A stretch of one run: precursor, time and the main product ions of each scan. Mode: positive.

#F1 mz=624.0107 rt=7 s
ms2 = {622.029: 100, 558.012: 5, 540.004: 11, 477.989: 5}

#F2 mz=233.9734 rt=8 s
ms2 = {218.164: 12, 204.830: 12, 191.970: 17, 173.959: 32, 159.957: 15, 150.970: 30, 149.961: 36, 142.953: 32, 132.957: 100, 131.974: 15, 131.947: 16, 131.088: 11, 128.030: 12, 116.927: 15, 114.947: 30, 113.968: 11, 113.945: 13, 111.981: 14, 111.013: 12, 100.941: 13, 98.974: 74, 90.944: 20}

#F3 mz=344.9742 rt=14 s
ms2 = {284.863: 10, 264.949: 9, 264.009: 10, 262.985: 47, 259.996: 14, 244.952: 17, 244.031: 14, 241.991: 12, 240.991: 11, 225.014: 10, 219.025: 9, 199.027: 10, 198.994: 10, 182.031: 11, 180.978: 22, 176.932: 9, 139.822: 11, 105.994: 11, 104.991: 100, 99.985: 13, 98.976: 17, 78.069: 13}

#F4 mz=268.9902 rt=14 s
ms2 = {256.131: 7, 243.010: 7, 234.898: 6, 203.966: 5, 186.997: 18, 167.000: 6, 104.991: 100}

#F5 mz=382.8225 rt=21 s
ms2 = {301.992: 4, 298.931: 4, 284.910: 4, 284.866: 11, 182.917: 7, 166.912: 6, 164.921: 100, 142.938: 24}

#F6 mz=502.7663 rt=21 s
ms2 = {424.927: 5, 394.821: 5, 385.075: 6, 378.837: 7, 324.844: 6, 310.052: 7, 308.851: 7, 306.855: 26, 300.835: 6, 296.855: 5, 285.869: 7, 284.870: 39, 263.897: 7, 262.884: 5, 234.996: 5, 182.928: 7, 167.015: 5, 166.917: 14, 165.912: 6, 164.920: 100, 161.897: 5, 148.067: 5}

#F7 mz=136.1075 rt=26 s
ms2 = {136.111: 100, 134.096: 8, 125.168: 3, 122.094: 6, 121.089: 42, 120.080: 28, 119.122: 3, 119.033: 2, 118.063: 2, 108.084: 2, 107.070: 4, 106.065: 11, 103.054: 3, 103.004: 2, 98.091: 2, 95.087: 3, 94.042: 2, 93.065: 3, 92.054: 3, 91.055: 3, 89.891: 2, 82.927: 2}

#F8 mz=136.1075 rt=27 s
ms2 = {134.097: 27, 122.091: 11, 121.088: 96, 120.081: 100, 108.087: 7, 106.062: 32, 103.055: 7, 95.083: 16, 94.087: 9, 94.073: 7, 93.065: 7, 91.073: 7, 68.009: 7, 55.962: 8, 52.017: 10}

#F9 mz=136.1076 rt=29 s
ms2 = {136.112: 100, 134.097: 11, 124.997: 5, 122.090: 10, 121.088: 56, 120.081: 20, 118.066: 5, 106.064: 27, 105.056: 4, 104.054: 4, 102.102: 5, 97.081: 6, 95.083: 5, 93.073: 6, 78.072: 5, 63.053: 5, 46.034: 5, 45.013: 4}

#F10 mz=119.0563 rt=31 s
ms2 = {119.059: 100, 115.060: 3, 104.088: 4, 103.036: 3, 101.933: 4, 95.032: 4, 93.051: 3, 92.045: 13, 92.005: 4, 89.977: 4, 65.017: 3, 62.969: 3, 61.896: 5, 59.063: 4}

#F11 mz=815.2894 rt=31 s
ms2 = {730.203: 98, 704.680: 82, 690.676: 80, 684.721: 80, 603.946: 88, 589.871: 82, 546.883: 84, 518.865: 82, 498.064: 80, 484.927: 73, 430.016: 76, 338.957: 94, 306.843: 76, 302.835: 96, 245.995: 90, 224.113: 76, 213.059: 100, 209.032: 76, 187.061: 94, 173.079: 92, 150.057: 82, 142.940: 78}

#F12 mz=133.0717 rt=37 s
ms2 = {133.075: 100, 131.077: 3, 131.056: 12, 131.033: 4, 121.082: 5, 118.053: 12, 112.998: 2, 93.053: 9, 92.051: 19, 63.007: 5, 59.043: 3, 45.933: 2}

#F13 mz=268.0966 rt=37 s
ms2 = {250.148: 7, 222.070: 7, 208.959: 7, 190.949: 12, 188.973: 8, 180.056: 7, 179.920: 7, 166.952: 12, 152.056: 16, 146.960: 7, 144.957: 7, 141.094: 12, 139.040: 7, 137.065: 10, 136.063: 100, 135.027: 7, 127.954: 8, 123.081: 7, 121.086: 8, 121.031: 7, 119.039: 16, 96.049: 7}

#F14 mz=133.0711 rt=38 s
ms2 = {131.063: 31, 121.086: 64, 120.077: 65, 119.057: 44, 118.048: 86, 98.979: 40, 93.051: 51, 92.050: 100, 92.019: 53}

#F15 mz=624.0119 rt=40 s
ms2 = {622.028: 100, 540.004: 15, 477.990: 5}

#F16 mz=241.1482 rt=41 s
ms2 = {197.034: 11, 196.155: 22, 196.094: 12, 195.149: 100, 181.045: 11, 180.102: 12, 179.992: 12, 179.154: 12, 175.025: 13, 174.985: 12, 163.091: 12, 159.000: 14, 158.973: 14, 152.037: 13, 149.043: 13, 138.113: 31, 137.106: 24, 124.014: 11, 123.090: 12, 104.979: 12, 101.011: 15, 98.974: 30}

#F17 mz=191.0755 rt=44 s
ms2 = {173.071: 33, 146.080: 5, 145.076: 30, 132.958: 5, 132.066: 14, 131.061: 100, 119.059: 4, 104.049: 4}

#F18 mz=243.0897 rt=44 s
ms2 = {241.147: 19, 217.049: 13, 182.963: 16, 181.115: 12, 165.019: 22, 161.096: 12, 158.998: 12, 158.009: 11, 156.963: 12, 151.036: 15, 140.953: 12, 135.038: 12, 131.966: 11, 131.948: 12, 127.050: 100, 123.080: 12, 122.096: 11, 117.050: 11, 116.982: 12, 110.021: 16, 109.037: 12, 98.974: 13}

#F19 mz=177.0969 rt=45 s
ms2 = {175.125: 6, 175.088: 5, 170.882: 5, 169.013: 5, 160.097: 19, 159.092: 100, 157.077: 6, 150.133: 5, 146.078: 10, 145.077: 10, 144.068: 6, 134.960: 5, 132.096: 10, 132.068: 25, 131.061: 31, 125.095: 5, 120.068: 6, 119.058: 10, 118.060: 8, 98.991: 5, 98.972: 19, 62.065: 5}

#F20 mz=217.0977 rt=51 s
ms2 = {175.960: 12, 174.985: 10, 159.957: 13, 159.108: 13, 155.973: 22, 155.100: 10, 150.970: 22, 149.980: 11, 149.961: 10, 143.000: 11, 142.955: 20, 139.077: 11, 134.865: 11, 133.963: 11, 132.958: 100, 131.948: 29, 115.959: 11, 114.948: 20, 108.950: 11, 99.007: 11, 98.972: 41, 89.018: 11}

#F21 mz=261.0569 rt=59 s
ms2 = {205.132: 15, 199.127: 14, 184.859: 13, 174.087: 15, 170.001: 23, 169.026: 13, 164.927: 14, 163.928: 17, 163.013: 15, 159.995: 14, 158.995: 14, 150.960: 15, 147.127: 14, 145.076: 15, 138.962: 12, 132.959: 13, 129.051: 27, 119.044: 12, 118.094: 15, 116.984: 13, 116.968: 24, 98.974: 100}

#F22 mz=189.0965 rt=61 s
ms2 = {174.088: 8, 171.091: 14, 158.089: 5, 157.073: 5, 156.069: 11, 150.970: 8, 148.973: 4, 147.086: 8, 146.084: 16, 145.105: 4, 145.076: 45, 142.955: 8, 133.073: 8, 132.067: 64, 131.060: 100, 130.981: 4, 119.058: 10, 118.986: 4, 118.053: 4, 105.052: 4, 104.049: 10, 102.905: 4}

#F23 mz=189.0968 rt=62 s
ms2 = {171.093: 21, 170.080: 6, 168.923: 6, 159.043: 5, 157.058: 6, 156.067: 22, 146.080: 26, 145.076: 48, 144.077: 9, 133.070: 16, 132.953: 10, 132.068: 67, 132.016: 6, 131.060: 100, 124.988: 6, 119.057: 8, 117.039: 6, 108.066: 6, 105.001: 6, 104.046: 5, 102.937: 7, 67.881: 7}

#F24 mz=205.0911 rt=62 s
ms2 = {188.092: 11, 187.088: 75, 170.063: 4, 163.017: 7, 160.095: 15, 159.092: 100, 146.060: 5, 144.083: 4, 144.058: 5, 132.068: 39, 131.059: 32, 130.061: 12, 119.063: 6, 118.062: 7, 115.048: 4, 102.994: 5, 92.965: 5}

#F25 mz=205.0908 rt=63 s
ms2 = {188.090: 11, 187.087: 44, 185.078: 5, 175.043: 5, 170.055: 6, 160.094: 18, 159.092: 100, 158.998: 8, 158.079: 5, 149.075: 5, 147.028: 5, 145.073: 6, 141.020: 7, 139.016: 5, 133.069: 11, 132.068: 17, 131.061: 16, 118.060: 6, 92.046: 5, 85.980: 5, 80.003: 5, 72.080: 5}

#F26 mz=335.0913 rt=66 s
ms2 = {223.050: 49, 208.094: 19, 207.056: 17, 200.770: 17, 196.030: 19, 193.079: 17, 189.077: 17, 187.028: 35, 185.046: 23, 179.056: 27, 178.964: 28, 178.010: 17, 176.013: 22, 175.064: 30, 162.051: 34, 161.049: 100, 150.997: 18, 148.971: 18, 143.038: 83, 133.038: 25, 133.015: 25, 115.004: 30}

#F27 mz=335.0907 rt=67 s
ms2 = {237.101: 15, 209.093: 14, 206.040: 14, 205.040: 38, 201.015: 14, 191.061: 20, 187.029: 49, 185.050: 18, 185.011: 26, 179.059: 25, 162.062: 15, 161.049: 100, 160.962: 19, 150.997: 15, 147.035: 14, 145.069: 14, 143.038: 72, 129.964: 15, 128.023: 14, 115.008: 28, 112.991: 21, 108.078: 14}

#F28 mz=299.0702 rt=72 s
ms2 = {255.018: 10, 237.096: 15, 220.124: 11, 208.900: 9, 205.038: 18, 187.029: 76, 180.997: 10, 171.060: 31, 170.026: 9, 169.998: 10, 169.018: 100, 159.031: 19, 153.046: 10, 150.079: 9, 143.090: 10, 143.037: 17, 141.023: 27, 135.040: 10, 125.025: 10, 123.009: 19, 112.996: 10, 63.991: 10}

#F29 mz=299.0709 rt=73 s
ms2 = {223.049: 15, 214.953: 14, 205.064: 17, 205.040: 23, 188.029: 36, 187.028: 69, 186.002: 15, 171.095: 15, 171.058: 30, 170.024: 22, 169.017: 100, 167.064: 15, 161.071: 15, 143.039: 39, 141.111: 21, 141.021: 23, 126.883: 15, 125.027: 21, 123.011: 33, 113.040: 19, 111.080: 15, 47.975: 21}

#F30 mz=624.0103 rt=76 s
ms2 = {622.028: 100, 558.018: 4, 540.004: 11, 477.990: 5}

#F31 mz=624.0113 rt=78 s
ms2 = {622.028: 100, 540.005: 12, 477.990: 4}

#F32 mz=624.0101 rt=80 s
ms2 = {622.029: 100, 558.017: 6, 540.008: 12, 477.986: 4, 475.991: 5}

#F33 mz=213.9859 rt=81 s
ms2 = {212.094: 9, 211.009: 10, 199.089: 9, 191.970: 20, 173.963: 10, 171.103: 9, 155.061: 9, 150.968: 10, 149.958: 15, 148.973: 10, 144.091: 10, 142.953: 34, 138.040: 11, 133.976: 13, 132.958: 100, 131.954: 12, 129.148: 14, 124.074: 12, 114.950: 13, 111.985: 10, 111.078: 12, 98.949: 10}

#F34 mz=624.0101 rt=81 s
ms2 = {622.028: 100, 558.013: 6, 540.003: 15, 477.991: 5, 475.995: 4, 393.970: 4}

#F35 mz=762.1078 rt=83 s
ms2 = {713.773: 4, 622.022: 6, 592.792: 4, 583.004: 4, 578.992: 5, 478.837: 5, 433.893: 5, 292.890: 4, 257.926: 4, 143.121: 5, 142.943: 5, 142.115: 18, 141.113: 100, 129.049: 4, 114.095: 4, 112.085: 25, 96.051: 4, 63.942: 4}

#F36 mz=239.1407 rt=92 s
ms2 = {233.975: 8, 221.211: 7, 205.928: 10, 199.004: 9, 197.020: 9, 195.015: 8, 189.060: 7, 182.982: 10, 177.006: 8, 175.986: 11, 166.125: 9, 165.019: 9, 159.000: 11, 154.934: 10, 148.100: 8, 137.982: 10, 136.916: 9, 131.065: 10, 123.011: 13, 102.963: 9, 98.975: 100, 56.957: 9}

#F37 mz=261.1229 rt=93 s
ms2 = {246.135: 11, 237.882: 12, 228.048: 11, 218.987: 12, 212.056: 12, 202.076: 14, 188.071: 12, 177.009: 20, 161.093: 13, 159.977: 14, 159.113: 13, 158.994: 24, 157.073: 11, 155.061: 14, 145.028: 12, 140.034: 14, 132.966: 12, 131.950: 11, 99.978: 14, 98.974: 100, 94.984: 11, 88.917: 12}

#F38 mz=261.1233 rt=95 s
ms2 = {259.147: 13, 198.990: 15, 197.109: 14, 167.008: 13, 165.979: 12, 161.000: 17, 159.983: 12, 158.998: 26, 157.008: 13, 156.043: 15, 150.965: 15, 136.958: 17, 128.021: 17, 123.985: 14, 119.056: 15, 116.982: 19, 102.005: 13, 101.005: 13, 99.982: 12, 98.976: 100, 72.925: 14, 48.028: 13}

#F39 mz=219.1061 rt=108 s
ms2 = {202.110: 17, 201.104: 35, 184.819: 7, 174.111: 21, 173.106: 100, 159.093: 11, 158.083: 10, 156.977: 8, 154.949: 10, 145.076: 23, 133.066: 10, 132.068: 47, 131.060: 23, 126.163: 8, 119.060: 11, 116.963: 7, 109.067: 9, 100.979: 8, 98.974: 67, 97.085: 9, 97.064: 8, 65.076: 8}

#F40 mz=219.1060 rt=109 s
ms2 = {202.105: 8, 201.103: 60, 177.014: 5, 174.110: 9, 173.108: 100, 159.136: 5, 159.093: 11, 158.109: 5, 158.084: 17, 157.079: 12, 155.986: 6, 151.007: 5, 145.076: 15, 139.072: 10, 133.072: 8, 132.067: 47, 131.060: 37, 119.066: 5, 116.982: 7, 98.973: 21, 92.047: 6, 86.933: 5}

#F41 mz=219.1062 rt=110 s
ms2 = {202.110: 22, 201.103: 64, 200.905: 5, 175.125: 7, 174.111: 13, 173.107: 100, 168.037: 6, 160.098: 5, 159.092: 13, 158.083: 24, 157.079: 8, 146.086: 5, 145.078: 15, 145.009: 5, 133.076: 7, 132.069: 97, 131.060: 27, 129.049: 5, 98.973: 20, 92.929: 5, 67.978: 6, 57.002: 5}

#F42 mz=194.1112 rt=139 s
ms2 = {179.091: 7, 150.977: 5, 150.124: 11, 149.119: 64, 148.112: 97, 146.063: 9, 135.101: 24, 134.096: 100, 133.098: 4, 132.957: 13, 132.079: 5, 122.096: 8, 121.087: 7, 120.082: 7, 119.072: 6, 114.945: 9, 98.973: 7}

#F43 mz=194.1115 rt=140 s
ms2 = {179.093: 9, 165.030: 4, 153.042: 5, 151.102: 5, 150.124: 13, 149.120: 85, 148.113: 100, 146.065: 7, 139.963: 5, 135.102: 13, 134.096: 64, 133.085: 7, 132.955: 5, 127.008: 5, 122.097: 11, 119.075: 5, 118.061: 5, 116.996: 5, 111.985: 4, 106.062: 6, 98.004: 5, 84.918: 4}

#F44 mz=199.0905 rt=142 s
ms2 = {165.090: 14, 158.990: 14, 157.984: 14, 155.036: 14, 154.902: 13, 141.066: 14, 140.963: 12, 138.975: 15, 135.081: 23, 132.960: 26, 128.947: 13, 124.078: 12, 123.081: 32, 120.994: 13, 120.053: 14, 116.990: 17, 112.985: 12, 98.974: 100, 95.091: 35, 95.044: 15, 82.887: 13, 79.034: 12}

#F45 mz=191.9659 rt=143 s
ms2 = {180.062: 16, 179.093: 15, 156.891: 14, 153.956: 14, 150.122: 34, 149.119: 92, 149.035: 13, 148.970: 14, 148.112: 94, 148.004: 14, 142.953: 25, 135.093: 13, 134.097: 100, 132.962: 35, 132.959: 24, 122.092: 13, 116.047: 16, 115.013: 13, 108.082: 15, 92.051: 13, 65.915: 15, 51.962: 14}

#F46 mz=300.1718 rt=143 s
ms2 = {263.962: 11, 257.983: 12, 236.941: 11, 209.956: 14, 196.122: 13, 182.977: 20, 182.079: 11, 169.016: 12, 163.020: 12, 161.104: 13, 161.063: 11, 153.091: 13, 151.986: 12, 147.057: 13, 141.021: 11, 137.067: 11, 136.061: 100, 114.942: 12, 109.033: 11, 107.057: 13, 107.029: 14, 98.974: 11}

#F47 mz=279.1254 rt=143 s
ms2 = {238.892: 16, 206.996: 18, 201.026: 14, 199.071: 17, 195.032: 16, 191.968: 15, 183.039: 13, 179.076: 14, 169.053: 15, 167.993: 14, 166.974: 15, 164.086: 14, 163.109: 14, 158.993: 14, 153.066: 14, 147.092: 100, 136.922: 15, 133.102: 14, 131.950: 13, 131.066: 13, 98.975: 25, 74.017: 15}

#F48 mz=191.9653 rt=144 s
ms2 = {179.095: 12, 166.132: 7, 164.086: 7, 149.121: 51, 148.113: 100, 146.079: 7, 135.100: 7, 134.096: 54, 132.954: 11, 132.076: 7, 131.063: 8, 122.977: 7, 122.095: 21, 122.020: 8, 120.082: 13, 117.975: 8, 109.046: 7, 105.067: 7, 94.064: 7, 93.069: 7, 66.071: 8, 54.964: 7}

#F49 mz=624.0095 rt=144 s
ms2 = {622.028: 100, 558.016: 4, 540.005: 11, 477.989: 5}

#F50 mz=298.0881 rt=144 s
ms2 = {288.121: 12, 279.109: 12, 270.156: 12, 264.961: 12, 223.988: 13, 209.009: 11, 204.970: 12, 199.009: 11, 186.887: 12, 183.060: 13, 172.981: 11, 172.908: 11, 164.943: 12, 164.098: 17, 151.097: 12, 149.967: 11, 141.024: 15, 139.012: 11, 138.101: 15, 136.063: 100, 119.049: 13, 109.033: 12}

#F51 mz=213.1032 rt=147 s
ms2 = {211.108: 13, 192.971: 17, 191.979: 19, 173.958: 22, 171.012: 13, 158.936: 20, 155.041: 12, 150.970: 27, 149.965: 11, 142.955: 48, 137.096: 11, 136.112: 11, 134.964: 11, 132.959: 100, 131.950: 21, 130.961: 46, 115.949: 10, 114.947: 23, 111.939: 12, 90.957: 11, 90.944: 13, 56.917: 11}

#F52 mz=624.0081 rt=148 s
ms2 = {622.028: 100, 540.006: 11, 477.988: 5}

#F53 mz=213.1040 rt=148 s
ms2 = {213.104: 13, 209.982: 11, 201.119: 10, 197.109: 10, 196.086: 10, 194.091: 11, 191.973: 15, 175.009: 11, 173.960: 16, 155.975: 17, 150.965: 59, 142.954: 48, 134.962: 11, 133.962: 23, 132.957: 100, 131.971: 12, 129.954: 10, 116.925: 13, 114.946: 17, 110.984: 12, 97.967: 13, 89.123: 10}

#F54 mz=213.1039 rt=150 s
ms2 = {206.104: 9, 193.054: 10, 181.069: 9, 179.060: 10, 161.063: 10, 155.973: 9, 150.969: 67, 148.968: 15, 142.955: 57, 140.958: 10, 133.965: 14, 132.958: 100, 131.980: 11, 131.949: 20, 130.958: 24, 123.081: 9, 121.943: 10, 116.925: 14, 116.084: 9, 114.945: 25, 90.946: 16, 88.058: 9}

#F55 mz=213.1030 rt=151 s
ms2 = {191.978: 28, 189.003: 12, 180.110: 12, 170.093: 12, 161.112: 13, 159.935: 12, 158.938: 19, 153.093: 11, 150.968: 46, 149.963: 23, 145.098: 12, 142.952: 53, 140.972: 12, 140.955: 11, 138.124: 12, 132.959: 100, 131.953: 42, 130.965: 12, 119.951: 13, 114.945: 33, 107.064: 12, 105.016: 11}

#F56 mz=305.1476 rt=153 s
ms2 = {264.084: 62, 253.129: 67, 245.169: 66, 245.077: 58, 242.889: 61, 237.882: 57, 232.954: 65, 211.084: 59, 202.031: 61, 191.028: 56, 187.028: 100, 186.080: 56, 185.050: 96, 174.063: 56, 171.027: 70, 160.998: 54, 149.094: 68, 148.076: 58, 143.071: 71, 142.952: 56, 133.017: 63, 109.071: 59}

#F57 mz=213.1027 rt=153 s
ms2 = {210.902: 10, 195.079: 8, 191.974: 18, 183.079: 9, 181.085: 9, 173.957: 9, 165.086: 9, 150.969: 22, 142.954: 38, 140.957: 13, 139.063: 11, 137.096: 9, 137.063: 9, 137.028: 8, 132.958: 100, 131.955: 16, 116.947: 13, 116.925: 12, 114.946: 23, 108.992: 9, 96.063: 10, 86.977: 9}

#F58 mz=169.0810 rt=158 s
ms2 = {165.019: 8, 153.039: 9, 153.007: 5, 143.052: 11, 143.005: 10, 124.084: 11, 123.080: 100, 115.068: 13, 111.045: 9, 110.066: 7, 109.065: 38, 103.054: 9, 95.083: 9, 95.048: 10, 93.067: 7, 91.055: 14}

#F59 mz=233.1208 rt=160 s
ms2 = {219.046: 9, 217.125: 9, 215.119: 100, 209.984: 9, 187.122: 35, 173.967: 9, 173.106: 24, 172.108: 10, 149.969: 9, 146.099: 15, 146.074: 10, 145.073: 14, 142.954: 34, 139.068: 10, 132.960: 23, 132.067: 39, 131.958: 17, 131.062: 55, 114.950: 15, 111.992: 9, 102.998: 10, 101.115: 10}

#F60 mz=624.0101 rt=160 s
ms2 = {622.029: 100, 540.008: 11, 477.991: 5}

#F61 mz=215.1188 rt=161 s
ms2 = {215.122: 27, 199.120: 8, 183.100: 10, 167.974: 7, 157.971: 8, 150.969: 16, 145.078: 8, 142.955: 50, 142.133: 7, 139.063: 7, 133.088: 7, 132.959: 100, 132.068: 7, 131.950: 15, 127.078: 7, 123.041: 7, 116.925: 9, 115.957: 7, 114.947: 24, 112.954: 7, 100.995: 7, 98.976: 18}

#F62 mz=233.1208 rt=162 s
ms2 = {216.122: 15, 215.118: 100, 188.125: 7, 188.091: 7, 187.124: 78, 187.085: 16, 185.101: 8, 173.961: 11, 173.110: 8, 159.090: 10, 158.089: 7, 156.064: 6, 150.974: 8, 149.961: 10, 146.079: 7, 145.075: 16, 144.870: 6, 133.069: 9, 132.955: 16, 132.068: 76, 131.060: 43, 110.969: 6}

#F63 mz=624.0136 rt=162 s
ms2 = {622.028: 100, 558.017: 6, 540.004: 12, 477.987: 5}

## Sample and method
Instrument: impact
Extract: aerosol headspace collection
Method: injection 10 uL
Material: sea spray aerosol
Title: CAICE CARB C18 Aerosol Headspace Samples Maxis Impact LCMS Runs
